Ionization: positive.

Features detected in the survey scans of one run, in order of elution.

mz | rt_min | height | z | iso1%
97.991 | 1.81 | 3.1e4 | - | -
410.169 | 1.81 | 8.2e3 | 1 | 20
439.177 | 1.81 | 3.7e3 | 1 | 20
410.165 | 1.82 | 7.9e3 | 1 | 21
294.044 | 1.82 | 7.3e3 | - | -
297.108 | 1.82 | 6.6e3 | - | -
272.936 | 1.82 | 4.6e3 | - | -
126.991 | 1.82 | 3.9e3 | - | -
174.054 | 1.83 | 1.5e4 | 1 | 12
120.044 | 1.83 | 7.2e3 | - | -
293.042 | 1.83 | 5.7e3 | - | -
117.057 | 1.83 | 4.4e3 | - | -
246.206 | 1.83 | 4.3e3 | - | -
163.085 | 1.83 | 4.1e3 | - | -
136.075 | 1.84 | 2.3e4 | - | -
118.065 | 1.84 | 1.7e4 | 1 | 8
94.065 | 1.84 | 1.0e4 | - | -
139.017 | 1.84 | 7.6e3 | - | -
150.054 | 1.84 | 5.7e3 | - | -
321.108 | 1.85 | 4.0e3 | 2 | 39
239.966 | 1.85 | 3.9e3 | - | -
202.013 | 1.85 | 4.5e3 | - | -
70.012 | 1.85 | 4.2e3 | - | -
158.960 | 1.86 | 7.0e3 | - | -
142.976 | 1.86 | 1.8e4 | - | -
167.012 | 1.86 | 9.2e3 | - | -
184.002 | 1.86 | 6.9e3 | - | -
257.979 | 1.86 | 5.7e3 | - | -
231.904 | 1.86 | 4.6e3 | - | -
82.013 | 1.86 | 4.1e3 | - | -
460.178 | 1.86 | 3.6e3 | - | -
668.030 | 1.87 | 5.0e3 | - | -
169.045 | 1.87 | 4.0e3 | - | -
346.034 | 1.87 | 1.6e4 | - | -
355.038 | 1.87 | 1.3e4 | - | -
630.081 | 1.87 | 1.2e4 | 1 | 20
542.067 | 1.87 | 1.2e4 | - | -
327.058 | 1.87 | 1.2e4 | 2 | 25
653.111 | 1.87 | 7.6e3 | - | -
334.519 | 1.87 | 5.9e3 | - | -
388.009 | 1.87 | 4.7e3 | - | -
218.974 | 1.87 | 4.3e3 | - | -
338.049 | 1.87 | 4.0e3 | - | -
112.050 | 1.88 | 1.3e4 | - | -
236.995 | 1.88 | 7.3e3 | - | -
112.977 | 1.88 | 5.9e3 | - | -
306.541 | 1.88 | 4.3e3 | - | -
124.086 | 1.88 | 4.0e3 | - | -
285.083 | 1.88 | 3.9e3 | - | -
407.150 | 1.88 | 3.1e4 | 1 | 13
152.056 | 1.88 | 2.6e4 | - | -
354.030 | 1.88 | 1.5e4 | 2 | 24
550.121 | 1.88 | 5.1e3 | 1 | 26
556.002 | 1.88 | 4.9e3 | - | -
518.051 | 1.88 | 4.4e3 | - | -
335.054 | 1.88 | 4.1e3 | - | -
669.107 | 1.89 | 1.5e4 | 1 | 32
479.580 | 1.89 | 7.5e3 | 2 | 39
323.035 | 1.89 | 5.1e3 | - | -
498.551 | 1.89 | 4.0e3 | 2 | 43
308.066 | 1.89 | 3.7e3 | - | -
707.051 | 1.89 | 5.0e3 | 1 | 72
131.049 | 1.90 | 2.3e4 | 1 | 11
93.070 | 1.90 | 2.7e4 | 1 | 11
204.032 | 1.90 | 2.4e4 | 1 | 7
267.029 | 1.90 | 2.1e4 | - | -
117.056 | 1.90 | 1.7e4 | - | -
234.059 | 1.90 | 1.7e4 | 1 | 21
302.001 | 1.90 | 1.7e4 | 1 | 12
388.086 | 1.90 | 1.6e4 | 2 | 40
391.093 | 1.90 | 1.6e4 | 1 | 19
188.065 | 1.90 | 1.4e4 | 1 | 12
333.990 | 1.90 | 1.3e4 | - | -
453.064 | 1.90 | 1.2e4 | 1 | 22
286.574 | 1.90 | 1.2e4 | - | -
564.151 | 1.90 | 1.1e4 | 2 | 61
467.079 | 1.90 | 1.1e4 | 1 | 24
556.167 | 1.90 | 9.6e3 | 2 | 39
245.058 | 1.90 | 9.5e3 | 1 | 10
518.215 | 1.90 | 9.4e3 | - | -
470.625 | 1.90 | 9.0e3 | 2 | 57
572.639 | 1.90 | 6.7e3 | - | -
385.083 | 1.90 | 6.2e3 | 1 | 15
353.134 | 1.90 | 6.1e3 | 1 | 31
759.201 | 1.90 | 6.0e3 | - | -
462.636 | 1.90 | 5.8e3 | 2 | 68
210.051 | 1.90 | 5.7e3 | - | -
222.043 | 1.90 | 5.3e3 | - | -
105.067 | 1.90 | 5.3e3 | - | -
107.048 | 1.90 | 4.6e3 | - | -
399.140 | 1.90 | 4.5e3 | 1 | 40
519.212 | 1.90 | 4.3e3 | - | -
328.549 | 1.90 | 4.0e3 | 2 | 62
575.145 | 1.90 | 4.0e3 | 2 | 64
665.664 | 1.90 | 3.8e3 | 2 | 80
743.222 | 1.90 | 3.8e3 | 1 | 45
805.292 | 1.91 | 2.7e4 | 1 | 27
77.038 | 1.91 | 2.7e4 | 1 | 6
505.025 | 1.91 | 3.9e3 | - | -
351.999 | 1.91 | 3.8e3 | - | -
247.128 | 1.91 | 1.4e4 | 1 | 10
411.132 | 1.91 | 8.2e3 | 2 | 32
272.021 | 1.91 | 4.3e3 | - | -
589.138 | 1.92 | 1.2e4 | - | -
439.598 | 1.92 | 3.8e3 | - | -
112.050 | 1.93 | 7.6e3 | - | -
306.050 | 1.93 | 6.8e3 | - | -
462.102 | 1.93 | 5.1e3 | - | -
191.539 | 1.93 | 3.8e3 | - | -
298.115 | 1.94 | 2.7e4 | 1 | 11
225.069 | 1.94 | 5.4e3 | - | -
437.163 | 1.94 | 4.1e3 | - | -
382.223 | 1.95 | 5.6e3 | 3 | 53
364.706 | 1.96 | 1.0e4 | 2 | 43
386.688 | 1.96 | 8.4e3 | - | -
375.694 | 1.96 | 3.9e3 | - | -
240.102 | 1.96 | 6.0e3 | - | -
608.298 | 1.96 | 3.8e3 | - | -
152.056 | 1.97 | 2.7e4 | - | -
263.596 | 1.97 | 2.2e4 | - | -
250.093 | 1.97 | 1.8e4 | - | -
136.062 | 1.97 | 9.2e3 | - | -
236.070 | 1.97 | 8.6e3 | - | -
574.130 | 1.97 | 2.3e4 | 1 | 19
306.542 | 1.97 | 1.1e4 | - | -
253.154 | 1.97 | 5.0e3 | - | -
459.556 | 1.97 | 4.0e3 | - | -
314.127 | 1.98 | 2.8e4 | 1 | 13
328.138 | 1.98 | 1.8e4 | - | -
151.061 | 1.98 | 1.0e4 | - | -
587.181 | 1.98 | 5.1e3 | - | -
590.125 | 1.98 | 4.1e3 | - | -
452.094 | 1.98 | 3.7e3 | 2 | 34
330.107 | 1.98 | 1.8e4 | 2 | 27
282.119 | 1.98 | 1.2e4 | - | -
265.076 | 1.98 | 4.4e3 | - | -
408.222 | 1.98 | 4.4e3 | - | -
460.090 | 1.98 | 3.9e3 | - | -
137.045 | 1.99 | 1.2e4 | - | -
370.203 | 1.99 | 5.7e3 | 3 | 82
265.080 | 1.99 | 4.5e3 | - | -
236.073 | 1.99 | 8.4e3 | - | -
159.968 | 1.99 | 6.1e3 | - | -
290.945 | 1.99 | 6.0e3 | - | -
79.018 | 1.99 | 5.7e3 | - | -
203.033 | 1.99 | 5.0e3 | - | -
298.114 | 2.00 | 2.5e4 | 1 | 14
336.069 | 2.00 | 2.2e4 | - | -
149.046 | 2.00 | 6.6e3 | - | -
600.344 | 2.00 | 4.3e3 | - | -
411.132 | 2.00 | 4.3e3 | 2 | 40
218.974 | 2.00 | 4.1e3 | - | -
128.019 | 2.01 | 1.6e4 | - | -
546.806 | 2.01 | 1.4e4 | 2 | 67
377.521 | 2.01 | 8.5e3 | - | -
583.219 | 2.01 | 4.8e3 | - | -
374.875 | 2.01 | 6.2e3 | 3 | 72
236.995 | 2.01 | 4.4e3 | - | -
198.939 | 2.02 | 1.7e4 | - | -
188.920 | 2.02 | 1.5e4 | - | -
273.955 | 2.02 | 1.3e4 | - | -
88.022 | 2.02 | 1.3e4 | - | -
331.110 | 2.02 | 1.2e4 | - | -
231.908 | 2.02 | 1.1e4 | - | -
350.836 | 2.02 | 1.1e4 | - | -
151.034 | 2.02 | 9.3e3 | - | -
91.054 | 2.02 | 8.4e3 | - | -
368.845 | 2.02 | 5.9e3 | - | -
259.989 | 2.02 | 5.8e3 | - | -
101.949 | 2.02 | 5.5e3 | - | -
317.058 | 2.02 | 4.3e3 | - | -
279.092 | 2.02 | 7.0e3 | - | -
153.040 | 2.02 | 6.2e3 | - | -
291.069 | 2.02 | 5.5e3 | - | -
308.086 | 2.03 | 1.5e4 | 1 | 15
427.221 | 2.04 | 5.3e3 | 2 | 45
298.040 | 2.04 | 6.3e3 | - | -
407.688 | 2.04 | 4.2e3 | 2 | 40
555.222 | 2.04 | 3.9e3 | - | -
247.128 | 2.05 | 1.8e4 | - | -
472.238 | 2.05 | 1.4e4 | 1 | 24
280.116 | 2.05 | 8.8e3 | - | -
201.123 | 2.05 | 5.0e3 | - | -
273.058 | 2.06 | 2.4e4 | - | -
110.008 | 2.06 | 1.9e4 | - | -
137.046 | 2.06 | 1.3e4 | - | -
218.977 | 2.06 | 4.9e3 | - | -
255.595 | 2.06 | 3.9e3 | - | -
311.123 | 2.06 | 1.5e4 | 1 | 16
521.180 | 2.06 | 3.9e3 | 2 | 36
218.151 | 2.07 | 6.6e3 | - | -
168.025 | 2.07 | 3.7e3 | - | -
295.128 | 2.07 | 1.3e4 | - | -
202.013 | 2.07 | 5.0e3 | - | -
360.201 | 2.08 | 1.9e4 | 3 | 54
257.975 | 2.08 | 6.4e3 | - | -
185.023 | 2.08 | 7.6e3 | - | -
272.933 | 2.08 | 6.4e3 | - | -
417.714 | 2.08 | 3.6e3 | - | -
255.942 | 2.09 | 1.1e4 | - | -
